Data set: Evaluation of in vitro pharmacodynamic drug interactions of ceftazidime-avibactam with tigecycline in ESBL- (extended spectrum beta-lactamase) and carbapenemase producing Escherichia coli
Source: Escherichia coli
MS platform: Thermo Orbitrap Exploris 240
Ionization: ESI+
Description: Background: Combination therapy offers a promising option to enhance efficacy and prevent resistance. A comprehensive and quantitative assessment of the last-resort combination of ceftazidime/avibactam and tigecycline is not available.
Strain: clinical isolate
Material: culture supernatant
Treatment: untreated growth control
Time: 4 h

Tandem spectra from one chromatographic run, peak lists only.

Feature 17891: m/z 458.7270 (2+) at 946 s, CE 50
strong (>30%): 228.4246 129.1023
medium (5-30%): 102.0550 141.0649 220.0415 137.6047 365.6974

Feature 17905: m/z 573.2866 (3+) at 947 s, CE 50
strong (>30%): 228.4123 165.6647 191.9154 189.1515

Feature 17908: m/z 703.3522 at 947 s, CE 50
strong (>30%): 171.0770 84.0445 112.0878 506.7268 198.8029

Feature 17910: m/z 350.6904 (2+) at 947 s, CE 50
strong (>30%): 228.4330 228.4011 84.0806 329.1551 457.2173 209.7598
medium (5-30%): 128.1714

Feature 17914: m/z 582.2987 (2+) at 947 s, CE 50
strong (>30%): 582.2997 197.1042
medium (5-30%): 950.4641 228.4078 171.0758 127.0869 175.1191 143.0817 683.3508 651.3201 961.4717 155.0817 390.7041 214.1297 158.0921 837.4236 623.3182 384.1982 496.2647 998.9302 951.4781 140.0815 356.1967 133.9309 229.5500 470.9495 127.3243
weak (<5%): 195.9666

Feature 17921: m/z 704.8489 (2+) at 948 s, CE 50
strong (>30%): 704.8483 228.4232 410.2031 983.8318 455.0721

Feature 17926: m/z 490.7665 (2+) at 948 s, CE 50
strong (>30%): 228.4174
medium (5-30%): 129.1022 379.9449 152.3145 237.0637 445.1335 540.3046

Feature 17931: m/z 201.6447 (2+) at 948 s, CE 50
strong (>30%): 84.0806 70.0650 72.0808
medium (5-30%): 112.0867 175.1192 60.0556 55.0544 228.4285 130.0870 211.1543 228.4033 157.1099 228.1823 274.1862 56.0493
weak (<5%): 86.0966 65.0609 373.7257 76.6069 382.0593 321.4817 71.2187 65.7646 111.0851

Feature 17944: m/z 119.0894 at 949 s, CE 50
strong (>30%): 73.0841 111.3393 72.0805

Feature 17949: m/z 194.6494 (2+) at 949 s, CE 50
strong (>30%): 84.0807
medium (5-30%): 86.0963 69.0698 129.1020 228.4176
weak (<5%): 56.0495 67.0539 243.1697 147.1131 130.0865 240.1698 135.0439 260.1959 177.9620 331.2532 154.1354

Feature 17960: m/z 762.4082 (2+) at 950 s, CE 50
strong (>30%): 228.4322 228.3999
medium (5-30%): 441.4339 533.7958 167.6483 165.9201

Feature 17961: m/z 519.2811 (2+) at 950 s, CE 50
strong (>30%): 228.4171
medium (5-30%): 552.2944 129.1022 442.4847 414.9782 146.8005

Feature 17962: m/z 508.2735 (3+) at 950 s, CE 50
strong (>30%): 228.4175
medium (5-30%): 1461.2493 697.1556 228.4637

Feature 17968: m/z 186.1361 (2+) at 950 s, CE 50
strong (>30%): 84.0807
medium (5-30%): 86.0964 228.4242 69.0698
weak (<5%): 129.1024 56.0495 112.0760 154.6213 229.9449 73.3337 163.7006

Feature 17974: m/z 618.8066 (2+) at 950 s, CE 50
strong (>30%): 228.4093
medium (5-30%): 775.9517 219.7068

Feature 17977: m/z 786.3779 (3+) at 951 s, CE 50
strong (>30%): 228.4112
medium (5-30%): 674.0587 476.8214 549.0007 681.6452 261.0330 687.2065 218.9494

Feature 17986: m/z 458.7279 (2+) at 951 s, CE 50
strong (>30%): 228.4176 129.1022
medium (5-30%): 159.0760 113.5188 132.0665 263.6498 325.9072

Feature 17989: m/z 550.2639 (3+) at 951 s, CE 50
strong (>30%): 228.4169 1261.4596 1115.1685 269.3320

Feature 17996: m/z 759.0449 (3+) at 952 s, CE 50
strong (>30%): 228.3839 228.4025 228.4503 989.0026 1366.7179 171.0765 942.0594 1156.6996 306.8229

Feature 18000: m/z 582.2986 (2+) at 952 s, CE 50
strong (>30%): 582.3021 197.1038 228.4283 228.4008
medium (5-30%): 171.0758 950.4707 143.0813 155.0814 1073.3502 390.7033 651.3303 273.0949 664.8286 176.5235 127.0865

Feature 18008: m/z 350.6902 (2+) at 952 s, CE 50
strong (>30%): 228.4158 84.0802 329.1555 169.1074
medium (5-30%): 110.4915 244.1643 112.0871 94.7037 388.2365 94.8628 400.6367 93.8814

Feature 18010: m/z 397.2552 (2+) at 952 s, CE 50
strong (>30%): 110.0712 156.0764 228.4095 84.0806
medium (5-30%): 129.1024 269.1600 222.8423 96.5624 563.8509 476.0948 108.9534

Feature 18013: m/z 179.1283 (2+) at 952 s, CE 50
strong (>30%): 84.0806 228.4259
medium (5-30%): 72.0807 147.1128 130.0863 228.3952 129.1023
weak (<5%): 56.0495 87.1060 287.0923 72.1009 135.1615

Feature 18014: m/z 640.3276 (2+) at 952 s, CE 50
strong (>30%): 228.4020 640.3306 228.4553 354.9813 766.7185 196.5107
medium (5-30%): 228.3781 195.0815 429.2505

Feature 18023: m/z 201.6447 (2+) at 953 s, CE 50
strong (>30%): 228.4109 84.0810 72.0807 228.4377 70.0649
medium (5-30%): 381.7720 93.8416 73.1581 188.6004 219.0860 283.1348 308.0004 125.1162

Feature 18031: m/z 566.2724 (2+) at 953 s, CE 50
strong (>30%): 228.4177
medium (5-30%): 129.1017 161.4657 717.9371 174.6238 204.5963 364.0347 288.6176

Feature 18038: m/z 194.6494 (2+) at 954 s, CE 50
strong (>30%): 84.0806 228.4254
medium (5-30%): 86.0964 70.0653 187.7038 61.6368 76.7808 235.7295 55.9794 51.7959 60.9802

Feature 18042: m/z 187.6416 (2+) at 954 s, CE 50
strong (>30%): 84.0807
medium (5-30%): 72.0807 228.4176 130.0860 147.1133 85.0838 129.1021
weak (<5%): 56.0495 55.0542 67.0543 246.1800 131.0886 143.9792 253.2739 148.1163 245.2993 163.1083 92.9651 54.4615 55.6296 102.8488 182.6692

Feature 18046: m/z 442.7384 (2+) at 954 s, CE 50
strong (>30%): 228.4140 129.1021 162.6269 755.7131 591.7997
medium (5-30%): 442.7405 201.0693

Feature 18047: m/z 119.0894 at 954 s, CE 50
strong (>30%): 73.0843 44.7307 54.8637 72.0805 101.6024 84.3581 60.0171 44.4156
medium (5-30%): 88.1840

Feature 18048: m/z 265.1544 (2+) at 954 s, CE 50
strong (>30%): 120.0806 228.4036 72.0808 228.4355
medium (5-30%): 169.5531 102.0363 59.5753 234.3233 64.7930 82.1017 435.2129

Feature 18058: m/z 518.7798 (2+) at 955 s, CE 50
strong (>30%): 228.4304 228.3990 552.2864 129.1017 202.5501 596.3943 433.7877 178.5848 147.4491
medium (5-30%): 394.3488

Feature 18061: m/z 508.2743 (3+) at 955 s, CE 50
strong (>30%): 228.4042 228.4366
medium (5-30%): 348.3126 740.5560 368.5851

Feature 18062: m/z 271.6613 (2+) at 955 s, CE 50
strong (>30%): 70.0650 228.4310 228.3987
medium (5-30%): 140.0817 127.0867 112.0868 178.1528 156.3121 265.9519 115.6298 244.8207 214.2726 175.1184

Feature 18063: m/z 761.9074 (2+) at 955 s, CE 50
strong (>30%): 228.4170
medium (5-30%): 761.9048 1087.0334 998.0188 358.4548 348.3307 467.2961 345.3976 180.3248 189.9977
weak (<5%): 595.4880

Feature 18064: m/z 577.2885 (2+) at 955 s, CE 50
strong (>30%): 228.4292 228.3973 577.2884
medium (5-30%): 490.7591 178.5683 826.2449 560.0341 138.4920 142.9374

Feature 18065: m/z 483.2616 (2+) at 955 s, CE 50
strong (>30%): 228.4326 228.4005
medium (5-30%): 481.2506 129.1024 152.9457 217.1737 191.2362 404.7610 318.5120 127.2946 127.7419

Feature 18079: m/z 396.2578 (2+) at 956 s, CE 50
strong (>30%): 396.2589 268.1627 228.4054 151.0842
medium (5-30%): 169.0948 84.0808 228.4361 529.8621 133.3768 259.4796

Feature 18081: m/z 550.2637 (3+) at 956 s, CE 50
strong (>30%): 228.4171
medium (5-30%): 389.5063 932.5292 198.4742 158.8217

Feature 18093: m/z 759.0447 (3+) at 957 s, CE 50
strong (>30%): 228.4225
medium (5-30%): 739.3068 1592.5771 2189.4812 1088.2744 954.8580 1554.5862 168.3944
